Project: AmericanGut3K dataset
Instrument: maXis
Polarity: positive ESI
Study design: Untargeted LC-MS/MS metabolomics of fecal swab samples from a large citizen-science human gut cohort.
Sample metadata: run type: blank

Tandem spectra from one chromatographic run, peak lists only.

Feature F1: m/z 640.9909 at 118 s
```text
208.9632 : 413
241.9409 : 348
253.8122 : 391
288.9222 : 369
289.9382 : 478
313.0457 : 630
372.0329 : 543
403.8720 : 413
425.1806 : 608
481.7083 : 435
495.3000 : 456
502.0288 : 999
518.9117 : 478
521.9927 : 456
535.8522 : 500
573.7501 : 413
582.0109 : 456
600.2817 : 543
625.2484 : 391
637.9824 : 717
```

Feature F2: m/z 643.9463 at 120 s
```text
264.9349 : 278
309.9471 : 360
310.9236 : 360
336.9607 : 328
354.8676 : 377
395.9674 : 278
402.9393 : 393
412.8390 : 475
422.9456 : 311
439.7291 : 377
459.0139 : 557
467.6819 : 508
473.0660 : 344
476.7420 : 377
492.8041 : 524
501.2103 : 311
518.0028 : 262
526.7233 : 377
585.6326 : 311
602.0247 : 885
603.0131 : 393
603.3801 : 590
622.0318 : 344
636.9705 : 442
638.6883 : 492
641.0057 : 999
642.0161 : 574
```

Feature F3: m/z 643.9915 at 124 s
```text
185.9572 : 384
200.9638 : 323
229.9288 : 369
281.9499 : 338
309.9628 : 338
311.8941 : 292
322.8656 : 307
339.6765 : 384
386.8800 : 369
393.9743 : 246
412.4603 : 338
423.8418 : 353
481.0189 : 261
487.7078 : 246
491.7277 : 353
493.8541 : 353
534.1734 : 353
551.7966 : 523
558.8145 : 323
577.9399 : 338
588.2997 : 400
597.0723 : 246
602.0156 : 861
640.0038 : 507
641.0110 : 999
641.5045 : 615
642.0317 : 615
```

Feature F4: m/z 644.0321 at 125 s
```text
209.9481 : 473
255.8567 : 250
270.9169 : 250
337.1972 : 355
345.8355 : 315
353.9569 : 276
354.9356 : 315
368.8795 : 250
445.0488 : 342
477.0020 : 421
502.7914 : 223
558.9112 : 263
579.8543 : 355
582.0261 : 263
586.3668 : 434
601.9911 : 460
602.0259 : 893
617.9761 : 394
622.0288 : 513
641.0084 : 999
641.4944 : 973
```

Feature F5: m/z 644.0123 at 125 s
```text
212.9982 : 45
239.0258 : 26
247.8989 : 20
265.0873 : 25
371.1340 : 19
382.7430 : 39
389.2610 : 22
394.8576 : 22
417.8981 : 22
448.6704 : 26
462.8538 : 24
494.9316 : 24
499.9920 : 35
533.9198 : 28
541.9876 : 34
562.9780 : 26
569.0039 : 20
582.9819 : 23
597.9702 : 40
602.0240 : 70
619.7296 : 37
637.9640 : 19
641.0036 : 111
642.0058 : 66
642.4637 : 20
644.0074 : 999
```

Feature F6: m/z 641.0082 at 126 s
```text
172.9291 : 417
339.2272 : 252
354.9139 : 165
393.9705 : 271
453.9891 : 204
458.4578 : 242
486.9072 : 320
523.9023 : 262
561.8303 : 204
565.7330 : 204
582.0000 : 271
583.0013 : 252
584.8419 : 194
588.6496 : 223
590.0832 : 388
602.0086 : 960
617.9754 : 223
622.0200 : 213
641.0049 : 999
```

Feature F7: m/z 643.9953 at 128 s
```text
163.0488 : 70
172.0714 : 64
185.9411 : 83
212.9106 : 86
266.9364 : 73
307.9546 : 73
308.9930 : 116
313.9473 : 64
323.8685 : 86
334.1288 : 98
391.0239 : 73
414.9546 : 73
452.4844 : 79
537.3466 : 76
547.2758 : 70
564.0019 : 86
582.0201 : 86
591.3391 : 73
591.6251 : 64
598.7172 : 76
602.0092 : 180
603.0056 : 101
617.9570 : 67
631.7370 : 70
639.9609 : 79
641.0059 : 999
641.5002 : 367
641.9854 : 101
```

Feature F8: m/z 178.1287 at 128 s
```text
91.0586 : 271
102.9409 : 198
119.0505 : 999
120.0509 : 239
137.9681 : 208
149.0146 : 239
154.9411 : 343
170.0103 : 375
```

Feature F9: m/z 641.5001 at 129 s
```text
203.9956 : 155
212.0558 : 127
252.9316 : 162
254.9234 : 190
297.9932 : 169
309.8298 : 232
331.9567 : 120
354.7021 : 113
377.7940 : 120
388.8264 : 134
393.9710 : 127
410.8592 : 120
414.9620 : 141
449.4210 : 169
476.9052 : 225
488.7940 : 141
532.4449 : 169
550.8043 : 134
557.0972 : 155
559.9477 : 148
575.8948 : 253
582.0240 : 141
583.8643 : 190
592.6733 : 120
602.0173 : 999
603.0425 : 113
617.9562 : 113
623.9376 : 155
```

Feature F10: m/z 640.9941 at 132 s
```text
286.9405 : 278
296.9792 : 472
348.9448 : 347
349.9669 : 305
351.9646 : 236
365.0089 : 402
423.7548 : 430
435.9877 : 278
446.9837 : 319
473.9970 : 305
498.7456 : 250
515.7584 : 222
533.9587 : 236
579.1094 : 250
582.9994 : 264
592.2491 : 319
596.8195 : 278
596.9702 : 222
602.0173 : 999
622.0228 : 333
635.6682 : 319
```

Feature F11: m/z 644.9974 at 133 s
```text
194.9345 : 487
252.8557 : 609
308.8911 : 609
314.8831 : 414
327.8615 : 536
329.7257 : 512
366.8150 : 487
387.0067 : 560
394.9707 : 487
414.9199 : 609
522.9097 : 780
533.1135 : 414
541.9955 : 414
542.9935 : 512
546.7048 : 683
566.0456 : 633
569.0214 : 585
572.2336 : 487
582.0107 : 487
602.0306 : 463
603.0505 : 999
620.9547 : 414
```

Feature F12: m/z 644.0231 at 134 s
```text
192.9681 : 48
228.9079 : 91
249.8995 : 51
272.9332 : 53
283.0803 : 101
285.9806 : 43
293.9298 : 58
317.0003 : 41
326.9261 : 71
400.7917 : 79
477.0050 : 53
481.9610 : 46
518.0085 : 81
533.1170 : 48
541.6690 : 104
542.0034 : 71
545.9692 : 61
560.6415 : 48
596.2177 : 76
597.9457 : 56
602.0920 : 66
603.0278 : 46
620.8607 : 56
622.0212 : 46
622.0461 : 68
641.0031 : 218
641.5051 : 325
644.0142 : 999
```

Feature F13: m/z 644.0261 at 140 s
```text
187.9730 : 194
224.9822 : 142
256.8617 : 224
284.9876 : 142
285.9396 : 194
296.8490 : 127
315.0289 : 216
316.9425 : 142
371.9313 : 201
384.0229 : 157
412.9900 : 238
439.7688 : 149
457.9928 : 164
479.9765 : 186
517.9922 : 134
534.7451 : 231
539.0197 : 164
542.9716 : 149
552.8801 : 194
563.5022 : 283
577.9242 : 134
582.0152 : 186
590.3932 : 142
602.0245 : 663
603.0062 : 268
641.0037 : 999
641.5026 : 291
642.5033 : 171
```

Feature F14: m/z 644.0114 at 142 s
```text
161.0095 : 41
213.9198 : 44
248.9147 : 32
271.8784 : 39
279.9833 : 39
286.9329 : 58
368.7826 : 34
369.9216 : 42
402.8156 : 47
413.1674 : 42
439.9679 : 41
474.0053 : 34
480.5617 : 45
487.2170 : 44
518.0231 : 45
533.8970 : 58
537.4750 : 52
539.7259 : 34
547.7692 : 60
579.8889 : 37
584.8181 : 54
586.2595 : 39
602.0219 : 175
603.0249 : 37
614.4407 : 37
641.0114 : 118
641.5032 : 136
644.0145 : 999
```

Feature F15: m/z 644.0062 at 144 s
```text
204.9050 : 61
227.9314 : 74
243.9371 : 66
245.9342 : 61
274.9344 : 59
279.9815 : 64
289.9567 : 110
297.0202 : 64
314.9516 : 59
330.9673 : 69
333.0310 : 69
344.7612 : 107
420.8383 : 97
433.8919 : 56
441.3946 : 59
443.0837 : 61
462.0441 : 66
491.9850 : 127
501.1455 : 56
519.0103 : 74
602.9850 : 76
631.6332 : 84
640.0128 : 71
641.0026 : 255
641.5050 : 89
641.7354 : 59
641.9995 : 71
644.0068 : 999
```

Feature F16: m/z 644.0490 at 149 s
```text
204.9702 : 155
247.9336 : 189
310.9959 : 164
378.9448 : 224
390.8934 : 164
392.8719 : 224
413.9813 : 258
466.5138 : 155
492.8362 : 198
494.8338 : 198
496.7502 : 155
509.9380 : 181
532.9698 : 172
536.2157 : 198
548.9617 : 215
557.7030 : 189
579.0272 : 164
583.0156 : 172
602.0310 : 689
602.0836 : 172
617.7072 : 146
621.8576 : 189
622.0231 : 224
626.9069 : 164
640.9297 : 181
640.9971 : 999
641.4783 : 198
642.0043 : 353
```

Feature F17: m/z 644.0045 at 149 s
```text
122.0023 : 53
123.0126 : 70
196.9188 : 48
207.0145 : 95
229.9199 : 80
254.9233 : 78
265.9459 : 63
279.2649 : 75
284.0539 : 70
291.9419 : 55
360.9335 : 68
363.9724 : 60
384.8192 : 80
387.0730 : 53
393.9585 : 53
402.6906 : 118
444.9704 : 78
479.4852 : 113
481.1959 : 50
530.9191 : 63
537.8063 : 55
562.0175 : 55
567.7314 : 50
579.0256 : 55
602.0229 : 178
622.0236 : 53
640.9966 : 68
644.0064 : 999
```

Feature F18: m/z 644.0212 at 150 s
```text
185.9559 : 142
227.9229 : 89
264.9782 : 84
265.9404 : 80
287.8875 : 186
308.9335 : 80
362.8680 : 115
410.0961 : 111
415.8015 : 84
426.8475 : 111
505.8058 : 75
538.0014 : 89
593.9888 : 89
602.0268 : 999
602.9584 : 93
619.3042 : 124
635.9882 : 71
637.9742 : 75
640.9556 : 102
641.0177 : 462
641.2101 : 71
641.5015 : 133
```

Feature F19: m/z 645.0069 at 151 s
```text
195.0952 : 579
247.9384 : 340
291.9332 : 559
308.0085 : 600
311.2506 : 460
330.9880 : 380
352.0061 : 400
371.8723 : 340
378.9924 : 419
385.4687 : 720
392.9717 : 619
435.1927 : 360
436.8848 : 440
475.7427 : 340
481.0307 : 340
554.5561 : 500
569.2249 : 500
594.9099 : 360
602.0990 : 340
602.9744 : 380
603.0449 : 619
604.0433 : 340
605.0322 : 999
616.4401 : 520
620.1735 : 380
640.8662 : 500
640.9972 : 419
642.6188 : 639
```

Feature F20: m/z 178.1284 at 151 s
```text
91.0557 : 174
92.0567 : 260
119.0491 : 999
130.9951 : 139
132.1054 : 226
133.9808 : 287
160.0949 : 174
166.9882 : 226
172.9525 : 269
```

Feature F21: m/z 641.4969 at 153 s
```text
167.9415 : 182
180.7927 : 221
246.9183 : 156
255.0311 : 136
300.1102 : 169
321.9180 : 110
325.9340 : 195
331.2140 : 110
339.2134 : 149
373.9677 : 136
383.7890 : 149
408.9983 : 104
450.9673 : 260
459.9794 : 123
478.9967 : 149
518.0280 : 117
521.9642 : 143
532.8547 : 117
534.9146 : 195
541.9958 : 110
547.0944 : 143
582.0235 : 162
584.0986 : 117
602.0260 : 999
618.3521 : 195
625.0242 : 104
637.9692 : 123
641.5009 : 143
```

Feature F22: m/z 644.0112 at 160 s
```text
186.9509 : 52
291.9982 : 52
299.0278 : 64
310.8719 : 52
310.9400 : 61
318.0327 : 61
393.3330 : 71
415.7560 : 77
415.7847 : 82
421.4731 : 66
441.4137 : 55
449.8039 : 55
453.9441 : 57
473.1660 : 50
481.0010 : 61
496.8299 : 86
539.9975 : 52
553.9617 : 50
554.3431 : 73
567.7178 : 105
582.1739 : 50
602.0150 : 123
617.9727 : 75
627.0001 : 75
637.9580 : 73
641.0040 : 414
641.4983 : 207
644.0092 : 999
```

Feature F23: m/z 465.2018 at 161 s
```text
213.0149 : 78
223.0403 : 62
270.0103 : 82
286.9044 : 91
339.2152 : 52
349.1851 : 104
359.8572 : 62
391.0277 : 98
407.1824 : 140
408.1983 : 69
414.9473 : 69
420.2368 : 101
422.4810 : 85
457.8914 : 55
465.1953 : 999
```

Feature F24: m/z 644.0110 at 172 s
```text
125.9906 : 89
165.0294 : 136
200.9938 : 60
225.1586 : 79
245.9358 : 76
249.9035 : 132
288.8340 : 79
331.9522 : 63
350.6691 : 116
351.9600 : 63
376.9655 : 66
379.9969 : 63
382.9507 : 89
397.9630 : 66
447.6506 : 136
455.9995 : 63
467.1654 : 96
542.0034 : 93
552.4179 : 60
556.9891 : 66
558.0238 : 83
597.4012 : 93
602.0256 : 225
603.0396 : 116
622.0324 : 89
640.9988 : 645
641.4858 : 112
644.0128 : 999
```

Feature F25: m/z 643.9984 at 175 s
```text
172.0832 : 508
248.9183 : 368
259.0539 : 561
273.1823 : 473
278.9097 : 526
285.9361 : 403
291.9489 : 333
302.9009 : 491
311.9252 : 298
332.9311 : 491
338.2066 : 333
341.8813 : 491
404.8907 : 456
412.8226 : 351
429.0239 : 526
451.9900 : 368
500.0027 : 315
540.0205 : 351
562.0140 : 473
619.1664 : 403
622.0162 : 386
637.2217 : 333
640.9869 : 999
641.2518 : 473
641.4537 : 561
641.5031 : 368
641.6014 : 473
642.0244 : 403
```

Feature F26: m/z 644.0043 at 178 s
```text
160.9870 : 34
287.9492 : 32
303.9219 : 42
400.3765 : 44
420.9401 : 44
487.0524 : 44
523.0696 : 36
525.9280 : 58
529.6943 : 52
537.0020 : 64
539.7039 : 58
559.9756 : 34
561.0307 : 40
581.9881 : 64
590.5165 : 80
596.8724 : 48
601.9628 : 36
602.0028 : 117
622.9600 : 42
628.3596 : 52
635.9642 : 56
636.7341 : 42
640.9958 : 161
641.5004 : 115
644.0132 : 999
```

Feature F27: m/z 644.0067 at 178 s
```text
167.0153 : 78
204.9723 : 51
208.9130 : 71
280.0355 : 55
298.9053 : 58
304.8669 : 46
312.9930 : 51
467.8827 : 85
468.9822 : 90
517.9879 : 46
523.0236 : 69
538.9595 : 58
552.7792 : 76
571.4587 : 97
572.6219 : 48
581.9823 : 55
582.0127 : 53
583.0211 : 53
593.4581 : 48
602.0168 : 253
614.1205 : 71
618.0306 : 53
618.9973 : 85
640.9282 : 46
641.0012 : 168
641.7225 : 71
642.0121 : 78
644.0120 : 999
```

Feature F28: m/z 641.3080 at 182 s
```text
194.8617 : 316
200.9546 : 253
212.9021 : 253
244.9068 : 367
266.9285 : 253
328.0580 : 202
392.8329 : 215
406.9326 : 265
422.9921 : 253
425.4387 : 392
448.0938 : 303
453.9578 : 202
460.8781 : 240
470.8471 : 253
506.7600 : 215
518.0093 : 202
535.0224 : 253
562.0030 : 442
567.3870 : 404
576.7083 : 253
577.0001 : 316
583.2787 : 202
584.7407 : 253
598.1832 : 480
602.0217 : 897
606.8867 : 341
617.9573 : 240
641.3008 : 999
```

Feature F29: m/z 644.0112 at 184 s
```text
250.9790 : 84
262.9006 : 98
264.8730 : 57
290.0056 : 84
310.0816 : 108
329.9574 : 57
352.8021 : 87
404.8128 : 108
412.7234 : 77
424.9837 : 54
452.9675 : 67
455.9897 : 94
467.2513 : 74
472.2174 : 54
474.8892 : 67
497.0101 : 67
525.2699 : 54
582.0073 : 118
597.0084 : 61
600.8812 : 61
602.0264 : 172
622.0178 : 145
622.9468 : 108
640.3525 : 74
640.9830 : 77
641.0604 : 131
641.5187 : 91
644.0127 : 999
```

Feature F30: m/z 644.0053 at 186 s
```text
157.0527 : 86
260.9426 : 95
268.9779 : 56
300.9029 : 65
340.9488 : 89
350.7841 : 62
373.9654 : 54
383.7217 : 110
393.9609 : 56
406.8553 : 80
409.7598 : 56
427.7828 : 80
469.9865 : 71
475.9521 : 62
479.0220 : 65
495.9972 : 71
549.9432 : 54
568.2966 : 59
580.7807 : 83
585.0549 : 59
592.0763 : 62
597.1879 : 86
602.0190 : 288
616.7479 : 68
640.9998 : 464
641.4942 : 59
641.5426 : 116
644.0092 : 999
```

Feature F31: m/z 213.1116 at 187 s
```text
83.0233 : 59
131.9268 : 89
137.1335 : 74
143.9958 : 65
149.9416 : 101
155.1043 : 47
162.9911 : 101
170.9124 : 68
177.0819 : 92
213.1103 : 999
```

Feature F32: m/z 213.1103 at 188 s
```text
90.9012 : 45
102.9698 : 55
131.9288 : 115
143.9969 : 50
149.9467 : 120
153.0907 : 85
162.8985 : 50
167.9490 : 60
178.0057 : 63
188.9303 : 80
189.9743 : 45
194.9586 : 110
195.1392 : 85
213.1082 : 999
```

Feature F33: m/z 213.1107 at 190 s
```text
113.0941 : 112
131.9285 : 105
135.0824 : 85
139.1167 : 99
172.9555 : 76
213.1117 : 999
```

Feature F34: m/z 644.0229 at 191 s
```text
136.9713 : 507
177.0159 : 308
182.9765 : 584
208.9295 : 338
225.9290 : 292
287.0310 : 338
288.9772 : 569
306.0183 : 354
308.8958 : 384
339.2202 : 338
342.0857 : 384
347.0053 : 461
350.9446 : 338
372.2217 : 292
389.8310 : 277
425.3533 : 338
470.8228 : 384
495.2071 : 415
518.0058 : 277
587.0425 : 338
597.9615 : 323
601.9788 : 769
620.1608 : 308
622.0161 : 338
641.0000 : 877
641.2954 : 553
641.5005 : 999
641.9990 : 415
```

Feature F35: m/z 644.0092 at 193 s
```text
160.9442 : 80
169.0466 : 65
191.9566 : 95
221.0448 : 78
226.9279 : 68
233.9083 : 56
245.9462 : 112
288.8542 : 61
376.8541 : 75
388.0262 : 73
414.9803 : 65
453.9435 : 68
455.9809 : 58
481.0069 : 73
502.9386 : 58
518.8124 : 61
525.5205 : 78
555.4042 : 63
602.0089 : 119
602.9938 : 56
630.9990 : 73
640.5715 : 107
640.8545 : 65
641.0149 : 143
641.2957 : 87
641.3543 : 85
642.0016 : 104
644.0101 : 999
```

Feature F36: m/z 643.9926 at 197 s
```text
154.9893 : 157
156.9841 : 213
290.9831 : 222
309.9566 : 176
368.8370 : 213
374.8148 : 213
382.9043 : 176
424.8926 : 241
488.9234 : 333
491.0458 : 148
500.3332 : 259
507.5914 : 185
513.0287 : 213
546.8690 : 296
548.9268 : 222
597.7714 : 250
597.9606 : 213
604.9172 : 176
605.8313 : 250
615.1000 : 185
618.9562 : 222
622.0154 : 194
641.0027 : 999
641.5095 : 333
```

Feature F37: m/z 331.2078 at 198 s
```text
156.9748 : 55
161.0962 : 78
176.8959 : 75
194.9404 : 88
201.8840 : 52
230.8573 : 68
252.7920 : 81
260.9295 : 98
262.9417 : 85
266.1216 : 78
284.1717 : 62
285.0332 : 62
290.9424 : 81
294.9580 : 78
302.9200 : 91
309.0169 : 117
309.9700 : 62
329.0229 : 62
329.1908 : 52
331.2107 : 999
```

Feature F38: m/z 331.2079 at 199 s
```text
161.9609 : 48
167.1006 : 52
187.1092 : 34
244.8848 : 79
252.0674 : 46
281.0671 : 48
288.8309 : 38
289.9917 : 34
300.9232 : 50
305.9647 : 63
309.0534 : 38
310.1537 : 46
318.9146 : 50
329.1964 : 109
331.2107 : 999
```

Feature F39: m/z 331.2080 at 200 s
```text
97.9942 : 52
107.9814 : 50
115.9599 : 61
124.0884 : 39
230.1375 : 34
235.0691 : 30
249.1805 : 42
273.1676 : 36
282.0823 : 41
286.1024 : 39
291.0894 : 31
310.0474 : 34
329.1495 : 70
329.1889 : 204
331.2108 : 999
```

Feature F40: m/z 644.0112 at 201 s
```text
184.9729 : 49
201.1227 : 52
211.9746 : 67
213.1026 : 62
229.9186 : 73
240.9165 : 57
242.9924 : 52
264.8580 : 49
272.8476 : 78
379.8821 : 73
383.3153 : 78
423.1034 : 62
449.4139 : 78
465.0123 : 60
532.1052 : 88
534.8055 : 75
559.2343 : 49
563.9854 : 52
580.8863 : 52
581.4248 : 57
582.0236 : 252
582.2587 : 75
585.8662 : 52
602.0232 : 451
603.0212 : 60
604.8789 : 52
641.0162 : 164
644.0122 : 999
```

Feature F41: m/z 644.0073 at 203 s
```text
117.0796 : 72
156.0036 : 58
190.0493 : 43
205.0186 : 43
206.9692 : 48
266.8764 : 48
337.2036 : 66
351.9202 : 48
380.3147 : 87
398.9699 : 46
404.9895 : 54
430.7868 : 48
464.2333 : 43
490.9749 : 60
510.9323 : 43
533.9842 : 56
555.9681 : 66
562.0420 : 54
568.4537 : 62
601.9659 : 43
602.0129 : 50
603.8419 : 62
622.0131 : 48
637.9633 : 50
641.0020 : 141
641.4889 : 97
642.0322 : 105
644.0106 : 999
```

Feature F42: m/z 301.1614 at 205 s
```text
81.0678 : 95
136.0704 : 65
176.9390 : 55
177.0918 : 52
189.1355 : 117
201.0028 : 74
229.0408 : 65
233.0514 : 101
233.9093 : 58
235.9707 : 65
253.9432 : 65
255.1593 : 52
256.1645 : 71
274.8035 : 92
276.9837 : 58
278.0967 : 80
278.9909 : 80
283.1698 : 126
299.1371 : 61
301.1607 : 999
```

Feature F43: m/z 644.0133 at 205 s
```text
185.0410 : 49
185.0782 : 96
213.0175 : 80
216.9462 : 71
249.9420 : 74
254.9213 : 56
311.9497 : 56
320.9944 : 74
355.0132 : 56
360.2301 : 65
448.9820 : 59
455.9785 : 68
461.0302 : 62
508.8889 : 111
529.8917 : 124
539.9365 : 53
572.5480 : 99
581.3765 : 90
584.0204 : 56
584.9696 : 130
602.0090 : 96
624.9661 : 53
641.0042 : 424
642.4054 : 77
644.0115 : 999
```

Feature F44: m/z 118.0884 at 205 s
```text
108.0139 : 123
115.0536 : 65
118.0857 : 999
```

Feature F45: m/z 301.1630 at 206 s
```text
114.9260 : 58
125.1328 : 72
125.9850 : 72
157.0839 : 87
166.9484 : 70
168.0440 : 93
175.0027 : 72
194.9389 : 67
233.0689 : 55
261.1129 : 55
281.1286 : 58
283.1724 : 107
287.9514 : 64
295.8676 : 67
296.9133 : 72
298.9578 : 55
299.1529 : 84
299.2694 : 127
301.1607 : 999
```

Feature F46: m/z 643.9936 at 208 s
```text
123.8353 : 272
194.9886 : 280
245.9367 : 237
264.8345 : 219
276.9361 : 210
315.0286 : 237
328.7516 : 219
333.1193 : 315
363.1813 : 245
364.9547 : 228
386.0359 : 237
400.1098 : 210
414.9764 : 228
423.0034 : 228
446.9412 : 219
458.0109 : 263
479.9914 : 210
542.5190 : 298
554.8810 : 254
582.0099 : 368
599.5834 : 245
601.9754 : 245
602.0286 : 438
617.9769 : 289
639.9567 : 219
641.0054 : 999
641.5101 : 605
641.9874 : 447
```

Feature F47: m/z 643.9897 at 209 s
```text
190.9100 : 638
236.0062 : 850
242.9093 : 935
243.9508 : 447
248.9430 : 553
276.0779 : 787
280.9341 : 765
318.0667 : 553
334.8498 : 447
335.0087 : 574
342.8648 : 489
345.9862 : 999
380.7476 : 595
387.8594 : 468
425.0362 : 638
497.0333 : 468
499.9567 : 447
516.0045 : 638
571.8879 : 702
600.0156 : 489
602.9900 : 723
616.8788 : 914
618.9459 : 447
623.0280 : 574
640.3267 : 447
640.9636 : 468
641.0043 : 531
641.5035 : 850
```

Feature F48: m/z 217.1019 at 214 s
```text
87.0439 : 74
133.0421 : 127
133.9222 : 67
136.9318 : 77
151.9435 : 54
169.0009 : 107
170.9505 : 124
177.0837 : 101
208.9754 : 84
209.0478 : 80
217.1024 : 999
```

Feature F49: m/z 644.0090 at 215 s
```text
183.9502 : 91
237.0417 : 101
246.9303 : 94
285.0045 : 108
316.9466 : 67
355.2014 : 87
393.9639 : 81
405.8955 : 77
427.1813 : 67
432.9898 : 98
439.4586 : 114
446.0783 : 101
483.3312 : 128
491.0009 : 71
497.9979 : 205
505.1707 : 94
539.0510 : 131
544.2996 : 71
551.4998 : 124
555.0723 : 81
580.0043 : 81
602.0204 : 202
603.0916 : 77
619.0122 : 71
630.0703 : 77
634.7083 : 74
641.0088 : 400
644.0090 : 999
```

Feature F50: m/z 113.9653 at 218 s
```text
90.9475 : 999
92.9494 : 73
100.9414 : 124
108.9574 : 211
109.9578 : 69
```

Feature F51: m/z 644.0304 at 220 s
```text
152.9344 : 674
282.9986 : 524
324.9662 : 649
369.0327 : 425
395.9010 : 425
419.4163 : 624
424.9033 : 850
425.9944 : 450
440.9803 : 624
446.7168 : 600
446.9880 : 450
481.8445 : 475
530.3082 : 725
532.8447 : 475
547.0550 : 575
559.9991 : 450
567.0294 : 674
577.9481 : 450
594.0105 : 649
599.5187 : 624
609.0074 : 475
616.0369 : 450
619.9532 : 500
623.0003 : 749
640.2212 : 949
640.9805 : 475
641.0527 : 550
641.5054 : 999
```
